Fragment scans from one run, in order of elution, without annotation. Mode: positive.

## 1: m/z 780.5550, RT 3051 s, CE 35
502.3367 100
721.4633 91
500.3796 77
762.3828 68
518.3839 56
425.2830 54
285.1912 50
507.3109 41
707.0615 38
522.2176 37
520.4478 31
731.1054 30
302.3774 30
540.3911 26
284.0337 22
697.6855 22
281.1564 21
327.1786 21

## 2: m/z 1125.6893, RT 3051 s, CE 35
1066.6223 100
1067.6555 75
1106.6216 22
1107.6909 20
995.6322 7
996.6664 5
1096.6271 3
1097.7041 3
1038.8857 3
1039.7761 2
864.5514 2

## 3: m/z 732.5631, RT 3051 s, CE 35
570.4103 100
620.5854 70
520.3047 21
619.9608 17
611.3043 14
715.2152 10
519.1780 9
453.5219 8
454.2867 8
714.3516 7
598.4959 7
591.6590 6
678.6261 5
440.5130 4
552.7312 4
547.3712 4
627.2394 3
455.4432 3

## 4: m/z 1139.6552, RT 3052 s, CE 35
1081.6514 100
1121.6699 40
1010.6787 4
1053.6516 4
1111.8351 3

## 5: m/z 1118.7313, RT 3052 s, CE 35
1091.4536 100
962.5308 46
1075.6562 44
1090.2410 36
488.1973 34
1074.5303 26
877.6519 25
909.2527 21
948.5588 20
669.3197 16
978.8115 15
811.4769 15
946.6709 14
973.9197 14
736.6964 13
588.6196 11
692.7141 11
971.8229 10

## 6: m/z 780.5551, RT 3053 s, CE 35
667.4404 100
500.2435 97
721.4794 88
597.4755 61
668.5195 53
761.6225 51
502.5912 50
518.3114 49
520.3546 48
504.5970 47
762.6305 42
728.8881 41
679.3591 31
681.6837 27
356.8978 26
431.2238 22
623.4174 21
401.4177 20

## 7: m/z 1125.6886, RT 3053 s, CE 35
1066.6327 100
1067.6890 46
1106.6619 23
1107.6477 13
995.6456 6
1096.6821 4
996.6840 3
1038.6870 3
1039.6669 2

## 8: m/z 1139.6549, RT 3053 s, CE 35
1081.5824 100
1121.6979 37
1010.7401 3
1053.7283 3
1121.0801 3
1111.7314 3

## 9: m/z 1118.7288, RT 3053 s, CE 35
915.3253 100
763.4193 95
1075.7648 83
1061.6830 77
779.1478 77
610.3955 75
778.2640 73
877.3950 72
1008.5790 72
916.6575 67
1007.7485 63
895.6501 63
990.9768 62
993.8958 59
585.4084 58
1060.9434 57
986.0376 57
722.6041 56

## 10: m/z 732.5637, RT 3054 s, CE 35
620.4149 100
570.4450 50
520.5089 31
453.4348 15
454.3097 14
714.4776 12
598.5735 10
591.3135 9
611.2319 6
575.4417 5
472.3337 5
552.5027 4
455.3376 4
585.0649 4
491.4136 3
715.4560 3
590.3856 3
479.5740 3

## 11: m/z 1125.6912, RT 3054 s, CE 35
1066.7097 100
1067.6176 78
1106.6608 27
1066.0615 23
1107.6742 18
995.6520 7
996.5925 5
1096.6257 4
1038.6383 3
1097.6530 3
864.5709 3
1039.7748 2

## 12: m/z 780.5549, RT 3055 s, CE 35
721.2071 100
668.6223 90
502.3381 84
667.8311 63
520.4168 63
500.4128 62
763.0720 45
506.7579 44
721.8111 38
498.4118 37
504.3487 37
663.5506 34
667.0963 32
371.8973 30
763.7220 28
282.2457 26
572.5033 26
518.0746 21

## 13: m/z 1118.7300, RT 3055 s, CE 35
1007.5085 100
1090.7156 91
1091.4683 89
962.6278 88
942.6493 66
1101.6472 66
985.9326 64
876.4119 60
1075.5398 56
964.3837 55
558.6447 53
638.1449 51
763.7826 49
1076.1477 39
1074.6597 37
1008.5859 37
486.2840 34
1062.5341 33

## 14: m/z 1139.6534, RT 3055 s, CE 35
1081.5934 100
1121.6084 41
1010.6140 4
1111.5997 3
1053.6635 3

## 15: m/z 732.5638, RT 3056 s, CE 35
620.5055 100
570.4864 38
520.2910 25
453.1432 18
714.9595 13
519.4080 13
598.5977 12
611.3278 10
552.4361 7
590.2930 6
575.1841 6
454.3434 4
591.6136 4
455.5286 4
634.1860 3
626.1796 3
714.1451 3
595.0565 3

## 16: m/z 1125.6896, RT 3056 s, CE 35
1066.6506 100
1067.6460 99
1107.7662 26
1106.6917 21
995.8004 7
996.6899 6
1096.7209 4
1039.6364 4
1097.7661 3
1038.5687 3
995.0105 3
1063.8015 2

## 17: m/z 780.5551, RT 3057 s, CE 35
667.4963 100
721.3082 96
668.5535 86
551.3017 75
500.4147 68
447.8572 66
502.0982 59
762.5239 57
734.6248 57
355.1010 54
682.1749 52
520.3837 51
744.1656 45
408.8019 43
595.3598 40
282.9392 33
267.0983 32
572.4350 29

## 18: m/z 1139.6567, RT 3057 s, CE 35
1081.6277 100
1121.6556 36
1010.6007 4
1111.5900 3
1053.5654 2

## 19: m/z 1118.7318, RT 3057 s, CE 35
1008.5929 100
1075.7482 62
704.9073 49
799.5334 42
1007.8083 41
736.6359 39
1091.5985 35
916.7174 34
816.5193 32
686.4059 30
961.7653 30
1021.5991 29
910.8326 28
858.9645 27
1006.3701 25
1032.5244 24
856.6079 24
895.1967 24

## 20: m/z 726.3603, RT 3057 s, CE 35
613.3619 100
707.4887 48
708.4542 46
636.2150 15
345.9966 13
582.3038 11
359.2480 10
533.3178 10
596.6505 10
305.2021 9
371.0089 9
468.3232 7
688.1741 7
405.4876 7
549.2930 7
486.4628 6
599.3647 6
341.2331 6

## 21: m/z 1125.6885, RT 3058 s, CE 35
1066.6024 100
1067.6704 44
1106.6536 23
1107.6680 11
995.6519 7
1096.6421 4
1038.7379 3
996.7024 3

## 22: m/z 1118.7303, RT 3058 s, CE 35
1091.7942 100
1008.6094 88
962.6223 72
1075.4951 61
1089.8040 61
1090.8207 49
940.9479 48
877.5471 42
916.6555 31
762.2653 28
491.2984 27
590.1559 26
706.4592 26
897.6710 23
911.4750 23
910.6511 22
875.6724 22
904.8794 20

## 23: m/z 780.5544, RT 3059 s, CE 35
668.5566 100
500.4664 75
697.4474 71
502.3773 57
667.4794 57
553.3161 52
616.1107 38
721.3292 36
518.3335 29
508.2897 27
505.0206 25
650.3073 23
431.2429 22
705.9799 20
618.5086 19
467.3822 19
425.3650 18
695.5955 18

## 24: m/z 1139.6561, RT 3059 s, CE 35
1081.5872 100
1121.5979 41
1010.6768 4
1053.7015 3
1111.7251 3

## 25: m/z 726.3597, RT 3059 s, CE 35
613.4457 100
707.6374 80
514.0745 63
631.3596 48
612.8118 44
608.4216 36
263.0467 31
642.7028 28
384.0950 24
678.0716 24
689.0585 23
465.3044 22
383.2778 19
616.7148 19
577.4578 17
469.0120 15
609.3392 14
373.1857 13

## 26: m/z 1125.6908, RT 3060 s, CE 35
1066.6793 100
1067.6655 49
1106.7036 24
1107.7719 13
995.6465 7
1096.6517 4
996.7207 3
1038.6897 3
1039.6714 2
864.6031 2

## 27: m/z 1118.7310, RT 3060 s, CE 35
1091.7004 100
1087.7762 68
962.4280 63
1089.5806 56
961.5490 50
668.4336 45
1008.7826 43
1075.9167 33
763.7454 32
930.2974 25
527.3961 23
1020.8611 20
910.6449 17
919.8835 17
784.7269 17
1090.5703 15
971.5424 15
993.7904 15

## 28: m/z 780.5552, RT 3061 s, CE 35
520.4714 100
500.4055 95
697.4344 89
518.2043 68
597.5295 58
721.4210 53
667.2410 50
752.7626 32
668.1634 26
502.4810 24
506.2851 21
761.3994 20
680.3378 19
744.5344 18
553.4135 16
255.1643 15
269.1223 15
650.3936 14

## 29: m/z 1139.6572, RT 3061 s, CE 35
1081.6274 100
1121.7162 35
1010.5804 4
1053.5535 3
1111.7179 3

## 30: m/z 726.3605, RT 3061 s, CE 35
707.5590 100
613.4854 98
596.5654 48
708.7101 38
612.1732 33
682.6530 32
470.4551 29
634.0325 29
551.8411 28
252.2809 27
404.3837 26
642.4597 24
409.3684 23
370.1204 21
641.6195 19
433.0681 18
654.3275 18
638.2680 16

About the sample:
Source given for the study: Brassica oleracea var. capitata
MS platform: LTQ-FT (Thermo Fisher Scientific)
Run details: organism: Brassica oleracea var. capitata; tissue: leaf; cultivar: Satsukiou
Study: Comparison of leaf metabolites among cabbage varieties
